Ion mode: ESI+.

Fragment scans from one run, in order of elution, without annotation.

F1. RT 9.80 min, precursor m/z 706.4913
m/z	INTENSITY
409.265	19
686.807	36
687.140	48
687.471	35
701.807	16
702.474	44
702.812	100
703.145	37
703.489	22
704.805	26

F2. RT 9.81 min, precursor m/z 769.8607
m/z	INTENSITY
716.488	17
750.505	20
765.509	14
765.855	69
766.189	59
766.525	35
767.192	12
767.515	11
767.865	15
769.861	100

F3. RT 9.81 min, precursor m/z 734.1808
m/z	INTENSITY
117.092	22
730.485	50
730.825	100
731.162	82
731.494	65
731.805	16
731.824	19
732.166	23
732.532	23
734.184	26

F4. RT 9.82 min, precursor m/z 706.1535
m/z	INTENSITY
175.133	8
686.806	8
687.141	13
687.464	7
687.797	8
702.146	30
702.478	100
702.812	51
703.148	11
706.146	67

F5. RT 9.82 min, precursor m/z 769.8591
m/z	INTENSITY
716.489	9
727.484	10
750.163	9
765.850	42
766.190	20
766.517	16
767.534	9
767.864	12
768.025	14
769.859	100

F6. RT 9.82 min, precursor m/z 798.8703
m/z	INTENSITY
117.091	7
175.133	6
504.336	6
740.158	6
794.533	11
794.868	23
795.217	13
795.527	8
797.052	8
798.876	100

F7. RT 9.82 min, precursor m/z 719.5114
m/z	INTENSITY
99.078	13
117.092	13
157.125	12
716.154	100
716.485	96
716.819	70
717.157	33
717.483	12
717.831	13
719.506	22

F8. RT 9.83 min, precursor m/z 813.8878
m/z	INTENSITY
524.701	4
721.162	5
736.171	7
754.838	6
755.847	4
780.536	6
799.587	6
811.321	5
811.553	7
813.882	100

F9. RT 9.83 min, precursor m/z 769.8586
m/z	INTENSITY
350.909	7
750.505	12
765.507	7
765.857	34
766.178	23
766.512	10
766.544	12
767.529	7
768.218	9
769.854	100

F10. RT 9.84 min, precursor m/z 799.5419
m/z	INTENSITY
686.796	9
687.468	8
795.546	8
796.549	13
797.045	18
797.096	7
797.315	11
797.567	10
797.902	9
799.540	100

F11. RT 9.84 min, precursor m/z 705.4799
m/z	INTENSITY
686.803	4
687.136	5
687.472	4
701.481	19
701.812	100
702.147	80
702.478	47
702.813	12
703.489	5
705.476	23

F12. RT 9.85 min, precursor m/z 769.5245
m/z	INTENSITY
679.463	6
721.482	9
750.514	6
765.202	7
765.521	76
765.855	50
766.182	21
766.524	10
767.876	7
769.521	100

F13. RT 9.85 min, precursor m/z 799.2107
m/z	INTENSITY
721.163	5
795.193	8
795.547	7
796.545	3
796.799	6
797.055	4
797.218	10
797.298	7
797.555	10
799.208	100

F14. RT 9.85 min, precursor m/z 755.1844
m/z	INTENSITY
701.487	13
701.804	20
702.144	16
750.841	16
751.175	40
751.510	39
751.844	21
753.267	30
753.522	33
755.177	100

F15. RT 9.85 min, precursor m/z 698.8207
m/z	INTENSITY
175.131	37
408.259	43
409.769	39
445.276	42
466.303	39
679.467	42
696.124	60
696.470	100
696.794	99
697.138	56

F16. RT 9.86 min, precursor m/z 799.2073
m/z	INTENSITY
157.125	3
720.818	3
794.862	4
796.552	4
796.803	3
797.055	6
797.213	5
797.299	3
797.559	9
799.206	100

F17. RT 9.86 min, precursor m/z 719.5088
m/z	INTENSITY
99.080	38
117.088	30
215.156	24
331.211	23
447.288	22
716.155	100
716.488	94
716.817	66
717.152	35
719.510	33

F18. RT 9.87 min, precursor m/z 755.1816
m/z	INTENSITY
701.483	33
701.810	33
735.831	26
751.179	43
751.512	66
751.844	27
752.522	20
753.267	19
753.524	42
755.185	100

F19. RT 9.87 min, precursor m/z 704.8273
m/z	INTENSITY
108.084	5
117.090	7
665.436	5
686.799	4
701.477	89
701.813	100
702.142	74
702.482	36
702.814	19
703.147	9

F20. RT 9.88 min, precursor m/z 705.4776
m/z	INTENSITY
108.086	9
117.092	8
687.142	15
701.469	11
701.811	100
702.147	92
702.484	37
702.811	16
703.153	9
705.478	60

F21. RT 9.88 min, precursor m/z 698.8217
m/z	INTENSITY
117.092	25
175.129	25
186.125	24
267.181	29
496.332	40
696.134	100
696.465	88
696.810	39
696.988	30
697.140	42

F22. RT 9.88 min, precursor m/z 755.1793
m/z	INTENSITY
735.505	19
735.838	12
736.158	10
750.843	10
751.178	46
751.521	22
751.844	11
753.013	19
753.518	23
755.183	100

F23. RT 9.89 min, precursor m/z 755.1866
m/z	INTENSITY
701.477	9
702.154	8
735.839	8
736.497	9
751.176	27
751.507	25
752.518	9
753.276	16
753.520	15
755.179	100

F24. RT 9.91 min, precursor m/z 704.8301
m/z	INTENSITY
117.090	16
175.134	10
185.115	6
687.143	11
701.478	75
701.811	100
702.143	51
702.484	39
702.808	8
704.829	14

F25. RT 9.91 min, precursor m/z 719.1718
m/z	INTENSITY
108.086	26
325.216	19
621.431	20
715.800	27
716.151	42
716.483	100
716.818	34
717.159	26
717.504	38
719.168	39

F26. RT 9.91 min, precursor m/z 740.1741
m/z	INTENSITY
686.805	18
687.136	14
720.820	8
721.157	10
735.835	10
736.169	72
736.504	100
736.837	49
737.175	21
740.174	10

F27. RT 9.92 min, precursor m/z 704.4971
m/z	INTENSITY
117.091	11
166.126	9
175.131	14
325.217	11
701.477	96
701.811	100
702.146	83
702.479	48
702.807	15
704.500	24

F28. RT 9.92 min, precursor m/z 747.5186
m/z	INTENSITY
409.264	29
687.800	27
721.818	28
743.593	32
744.608	30
744.833	69
745.165	100
745.500	63
745.833	26
747.522	28

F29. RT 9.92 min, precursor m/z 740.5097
m/z	INTENSITY
686.804	24
687.136	37
687.465	21
687.805	17
736.175	21
736.500	98
736.839	64
737.172	28
737.504	15
740.513	100

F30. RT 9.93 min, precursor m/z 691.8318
m/z	INTENSITY
117.091	28
447.301	21
505.333	26
687.807	54
688.138	100
688.487	30
689.206	21
689.509	22
689.700	21
689.979	30

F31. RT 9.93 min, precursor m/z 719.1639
m/z	INTENSITY
108.084	25
175.136	39
244.164	41
305.873	36
445.279	24
679.457	23
715.490	27
715.816	29
716.153	58
716.491	100

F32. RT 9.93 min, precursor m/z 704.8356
m/z	INTENSITY
108.087	12
117.091	15
166.126	13
175.134	14
701.479	81
701.811	100
702.146	73
702.483	40
702.815	15
704.841	12

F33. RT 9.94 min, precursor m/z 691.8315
m/z	INTENSITY
108.085	28
117.090	78
137.107	35
186.124	32
215.148	27
273.182	26
563.371	27
687.464	29
688.136	100
688.471	65

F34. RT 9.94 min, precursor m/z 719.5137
m/z	INTENSITY
108.087	43
301.197	55
447.289	40
505.331	37
715.818	45
716.155	58
716.490	100
716.820	57
717.517	30
719.507	82

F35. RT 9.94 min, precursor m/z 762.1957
m/z	INTENSITY
87.046	20
706.145	74
706.487	100
706.824	63
707.157	36
735.818	30
759.520	40
759.846	36
760.181	23
760.516	28

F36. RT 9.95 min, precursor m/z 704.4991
m/z	INTENSITY
267.176	15
325.214	16
389.253	19
687.137	14
701.478	95
701.811	100
702.145	94
702.476	36
702.818	26
704.498	35

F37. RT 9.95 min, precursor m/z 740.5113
m/z	INTENSITY
686.798	19
687.133	21
720.825	31
721.158	18
736.170	33
736.501	74
736.834	53
737.832	14
738.514	14
740.502	100

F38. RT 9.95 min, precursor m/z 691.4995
m/z	INTENSITY
108.088	19
117.086	15
186.125	27
487.325	12
687.473	59
687.807	100
688.137	84
688.475	22
689.211	16
689.479	23

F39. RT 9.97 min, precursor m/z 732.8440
m/z	INTENSITY
281.850	24
437.275	21
468.309	24
575.376	24
706.483	40
706.815	27
730.153	91
730.489	97
730.823	100
731.159	63

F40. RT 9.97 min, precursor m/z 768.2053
m/z	INTENSITY
99.079	18
101.072	15
117.090	26
721.172	15
764.511	62
764.852	100
765.180	83
765.521	55
765.851	19
766.190	26

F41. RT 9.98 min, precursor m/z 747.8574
m/z	INTENSITY
101.095	39
115.078	46
447.295	39
482.314	38
505.337	40
721.495	38
744.497	47
744.825	75
745.171	74
745.500	100

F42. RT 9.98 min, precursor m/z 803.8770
m/z	INTENSITY
81.031	12
533.345	15
721.158	16
750.162	12
799.546	61
799.871	38
800.210	35
801.540	12
802.059	14
803.876	100

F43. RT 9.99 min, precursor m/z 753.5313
m/z	INTENSITY
706.488	15
735.838	12
749.508	13
749.844	24
750.173	100
750.505	89
750.846	99
751.175	40
751.506	12
753.523	52

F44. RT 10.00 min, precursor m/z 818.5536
m/z	INTENSITY
157.130	9
452.296	8
706.481	6
764.180	7
779.525	10
814.211	6
814.550	12
814.878	15
816.581	21
818.552	100

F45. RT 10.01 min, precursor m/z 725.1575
m/z	INTENSITY
663.453	10
685.435	100
686.440	44
687.439	9
721.161	37
721.493	72
721.826	47
722.161	19
722.498	12
725.162	7

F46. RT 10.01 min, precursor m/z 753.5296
m/z	INTENSITY
447.292	24
706.146	23
706.487	31
749.504	31
749.840	60
750.179	85
750.509	100
750.843	64
751.184	44
753.519	40

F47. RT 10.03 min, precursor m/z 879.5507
m/z	INTENSITY
217.065	2
217.104	100
218.109	10
706.821	3
769.863	3
844.103	3
876.921	11
877.259	11
877.590	8
877.920	4

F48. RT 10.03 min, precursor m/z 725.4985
m/z	INTENSITY
663.453	12
685.436	100
686.441	39
687.437	6
706.482	9
721.493	22
721.829	24
722.162	9
722.495	6
725.491	20

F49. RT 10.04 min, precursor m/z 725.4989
m/z	INTENSITY
663.456	12
664.460	7
685.435	100
686.438	45
687.435	7
721.489	23
721.824	26
722.159	10
722.492	7
725.495	17

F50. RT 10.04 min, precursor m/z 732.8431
m/z	INTENSITY
99.080	64
433.268	56
447.289	59
460.312	63
496.326	49
706.816	78
730.157	88
730.485	100
730.818	77
731.155	60

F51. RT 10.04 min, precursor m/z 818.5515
m/z	INTENSITY
117.094	7
379.136	5
496.326	7
685.437	8
706.146	11
706.476	6
814.219	12
814.547	12
816.894	8
818.555	100

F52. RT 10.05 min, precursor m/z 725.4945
m/z	INTENSITY
663.457	10
685.435	100
686.442	40
687.447	8
706.150	7
706.479	9
721.495	23
721.827	28
722.161	21
725.495	28

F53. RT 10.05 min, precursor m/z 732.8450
m/z	INTENSITY
175.132	29
186.125	29
409.270	38
438.286	32
583.389	33
706.148	37
706.477	53
706.822	58
730.492	100
730.822	68

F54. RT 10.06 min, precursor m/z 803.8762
m/z	INTENSITY
233.176	10
784.195	12
799.552	10
799.878	20
800.210	9
800.532	7
801.639	16
801.888	7
802.227	6
803.880	100

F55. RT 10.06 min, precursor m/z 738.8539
m/z	INTENSITY
137.107	10
157.122	12
735.169	11
735.500	91
735.837	100
736.171	73
736.500	45
736.838	18
737.245	13
738.851	12

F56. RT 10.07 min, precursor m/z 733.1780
m/z	INTENSITY
247.833	58
267.177	85
460.301	41
706.491	52
706.820	52
730.159	63
730.491	91
730.823	100
731.167	32
731.484	59

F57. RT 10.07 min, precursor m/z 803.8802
m/z	INTENSITY
175.137	9
750.503	8
755.182	15
799.544	15
799.877	23
800.206	17
800.536	11
801.640	49
802.212	13
803.879	100

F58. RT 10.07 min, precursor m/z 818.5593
m/z	INTENSITY
215.148	7
233.176	7
325.209	6
504.567	5
685.424	9
740.163	5
759.174	5
769.537	6
816.891	8
818.553	100

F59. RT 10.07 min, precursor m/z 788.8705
m/z	INTENSITY
124.088	18
706.148	11
770.191	11
784.536	18
784.863	75
785.203	57
785.539	29
785.865	11
787.223	11
788.869	100

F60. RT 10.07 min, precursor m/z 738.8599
m/z	INTENSITY
166.127	18
175.132	10
359.250	12
438.793	14
720.829	19
735.497	100
735.833	93
736.167	53
736.500	76
736.827	11
